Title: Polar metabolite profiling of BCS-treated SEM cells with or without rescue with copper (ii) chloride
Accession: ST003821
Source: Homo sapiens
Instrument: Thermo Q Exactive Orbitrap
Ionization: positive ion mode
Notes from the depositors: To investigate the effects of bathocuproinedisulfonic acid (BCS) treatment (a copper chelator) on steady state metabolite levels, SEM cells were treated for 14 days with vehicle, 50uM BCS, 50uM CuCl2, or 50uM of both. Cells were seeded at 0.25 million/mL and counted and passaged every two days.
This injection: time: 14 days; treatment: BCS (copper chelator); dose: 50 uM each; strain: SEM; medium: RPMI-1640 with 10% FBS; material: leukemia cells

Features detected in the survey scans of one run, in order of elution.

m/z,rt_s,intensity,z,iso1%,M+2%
306.857,1143,6.4e5,-,-,-
372.828,1143,3.7e5,-,-,-
494.767,1143,1.8e5,-,-,-
350.847,1143,1.2e5,-,-,-
308.855,1143,9.3e4,-,-,-
434.828,1143,8.2e4,-,-,-
388.803,1144,2.8e5,-,-,-
428.794,1144,2.3e5,-,-,-
510.741,1144,1.3e5,-,-,-
268.864,1144,1.2e5,-,-,-
366.820,1144,1.1e5,-,-,-
196.938,1144,7.5e4,-,-,-
450.803,1144,7.0e4,-,-,-
472.785,1144,6.9e4,-,-,-
322.831,1146,5.8e5,-,-,-
200.894,1146,5.1e5,-,-,-
404.776,1146,2.5e5,-,-,-
444.769,1146,1.6e5,-,-,-
526.716,1146,1.3e5,-,-,-
466.777,1146,1.1e5,-,-,-
324.829,1146,1.1e5,-,-,-
156.945,1146,9.8e4,-,-,-
202.892,1146,8.9e4,-,-,-
219.174,1146,8.4e4,-,-,-
504.734,1146,8.1e4,-,-,-
406.774,1146,7.9e4,-,-,-
528.778,1146,7.4e4,-,-,-
284.837,1147,2.1e5,-,-,-
460.743,1147,1.0e5,-,-,-
542.690,1147,9.9e4,-,-,-
628.730,1147,9.1e4,-,-,-
566.731,1147,7.2e4,-,-,-
420.750,1149,2.0e5,-,-,-
382.794,1149,1.6e5,-,-,-
80.954,1149,1.1e5,-,-,-
444.794,1149,7.8e4,-,-,-
344.839,1149,7.3e4,-,-,-
338.805,1151,4.6e5,-,-,-
340.802,1151,1.2e5,-,-,-
168.138,1151,1.2e5,-,-,-
476.717,1151,1.2e5,-,-,-
644.705,1151,1.1e5,-,-,-
520.708,1151,1.0e5,-,-,-
544.753,1151,9.4e4,-,-,-
482.751,1151,8.7e4,-,-,-
195.088,1151,8.5e4,-,-,-
120.056,1151,8.4e4,-,-,-
115.095,1151,8.1e4,-,-,-
606.752,1151,7.7e4,-,-,-
422.748,1151,7.0e4,-,-,-
172.097,1151,7.0e4,-,-,-
216.868,1152,6.2e5,-,-,-
360.813,1152,1.2e5,-,-,-
682.657,1152,8.1e4,-,-,-
744.661,1152,7.5e4,-,-,-
782.613,1152,7.2e4,-,-,-
300.811,1154,3.2e5,-,-,-
356.777,1154,1.8e5,-,-,-
260.857,1154,1.6e5,-,-,-
243.980,1154,1.2e5,-,-,-
176.867,1154,1.2e5,-,-,-
558.661,1154,8.6e4,-,-,-
168.123,1154,7.8e4,-,-,-
582.706,1154,7.5e4,-,-,-
698.632,1154,7.3e4,-,-,-
354.779,1155,4.8e5,-,-,-
316.784,1155,3.7e5,-,-,-
436.724,1155,2.2e5,-,-,-
172.919,1155,1.8e5,-,-,-
560.723,1155,1.4e5,-,-,-
460.769,1155,1.3e5,-,-,-
218.866,1155,1.3e5,-,-,-
498.725,1155,1.2e5,-,-,-
234.840,1155,1.2e5,-,-,-
638.696,1155,1.2e5,-,-,-
536.683,1155,1.1e5,-,-,-
151.112,1155,9.7e4,-,-,-
492.691,1155,9.7e4,-,-,-
452.698,1155,9.6e4,-,-,-
438.722,1155,9.1e4,-,-,-
400.766,1155,8.6e4,-,-,-
251.054,1155,7.7e4,-,-,-
228.885,1155,7.4e4,-,-,-
421.172,1155,6.7e4,-,-,-
212.912,1155,6.7e4,-,-,-
129.139,1157,7.1e5,1,8,-
232.841,1157,4.2e5,-,-,-
276.831,1157,3.3e5,-,-,-
376.786,1157,2.5e5,-,-,-
180.871,1157,2.4e5,-,-,-
414.742,1157,2.0e5,-,-,-
660.679,1157,1.5e5,1,26,58
598.681,1157,1.1e5,-,-,-
760.630,1157,1.1e5,-,-,-
278.829,1157,9.8e4,-,-,-
378.784,1157,9.6e4,-,-,-
514.699,1157,8.4e4,-,-,-
574.635,1157,7.2e4,-,-,-
370.752,1158,3.2e5,-,-,-
398.768,1158,2.1e5,-,-,-
138.919,1158,2.0e5,-,-,-
372.750,1158,1.4e5,-,-,-
622.722,1158,1.2e5,-,-,-
798.589,1158,9.0e4,-,-,-
416.740,1158,8.7e4,-,-,-
176.883,1158,8.4e4,-,-,-
576.698,1160,1.2e5,-,-,-
429.238,1160,1.1e5,-,-,-
176.869,1160,1.1e5,-,-,-
254.865,1160,1.1e5,-,-,-
252.049,1160,9.1e4,-,-,-
338.830,1160,7.7e4,-,-,-
212.091,1160,6.7e4,-,-,-
457.270,1160,6.5e4,-,-,-
476.743,1161,1.4e5,-,-,-
676.649,1161,1.1e5,-,-,-
640.695,1161,7.2e4,-,-,-
128.143,1164,5.2e5,-,-,-
153.113,1164,7.9e4,-,-,-
343.143,1166,1.0e5,2,32,-
129.102,1166,8.4e4,-,-,-
130.050,1175,9.7e4,-,-,-
174.205,1178,1.3e5,-,-,-
190.199,1178,1.2e5,-,-,-
177.160,1178,1.0e5,-,-,-
186.124,1178,6.5e4,-,-,-
88.112,1180,4.9e5,-,-,-
102.128,1180,3.2e5,-,-,-
266.865,1180,2.9e5,-,-,-
138.091,1180,1.7e5,-,-,-
388.803,1180,8.1e4,-,-,-
306.857,1181,1.6e5,-,-,-
312.899,1183,1.2e5,-,-,-
372.828,1183,6.8e4,-,-,-
202.918,1183,6.4e4,-,-,-
184.920,1184,1.4e5,-,-,-
290.884,1184,1.1e5,-,-,-
250.891,1186,1.8e5,-,-,-
88.076,1187,8.2e5,-,-,-
154.044,1187,1.7e5,-,-,-
164.067,1187,1.5e5,-,-,-
173.117,1187,6.7e4,-,-,-
390.876,1189,1.4e5,-,-,-
212.091,1189,7.7e4,-,-,-
143.040,1191,5.1e5,-,-,-
213.098,1191,3.6e5,-,-,-
214.091,1191,2.0e5,-,-,-
120.024,1191,1.6e5,-,-,-
139.018,1191,9.4e4,-,-,-
137.050,1192,8.2e4,-,-,-
141.051,1194,1.4e5,-,-,-
234.918,1194,1.3e5,-,-,-
287.221,1194,8.1e4,-,-,-
274.910,1194,7.1e4,-,-,-
315.969,1194,7.0e4,-,-,-
351.936,1195,1.6e5,-,-,-
438.838,1195,1.0e5,-,-,-
115.075,1195,7.0e4,-,-,-
123.040,1197,2.0e5,-,-,-
270.148,1197,1.3e5,-,-,-
186.944,1197,8.8e4,-,-,-
194.085,1197,7.9e4,-,-,-
449.336,1197,6.5e4,-,-,-
161.050,1198,2.6e5,-,-,-
197.017,1198,2.0e5,-,-,-
168.946,1198,9.5e4,-,-,-
274.994,1198,9.3e4,-,-,-
375.936,1198,9.0e4,-,-,-
216.011,1198,7.2e4,-,-,-
383.216,1198,7.0e4,-,-,-
400.242,1198,6.4e4,-,-,-
1060.640,1705,1.5e5,-,-,-
1061.644,1708,1.4e5,-,-,-
1044.615,1708,7.1e4,1,44,-
1043.612,1710,7.9e4,-,-,-
1062.647,1711,7.0e4,-,-,-
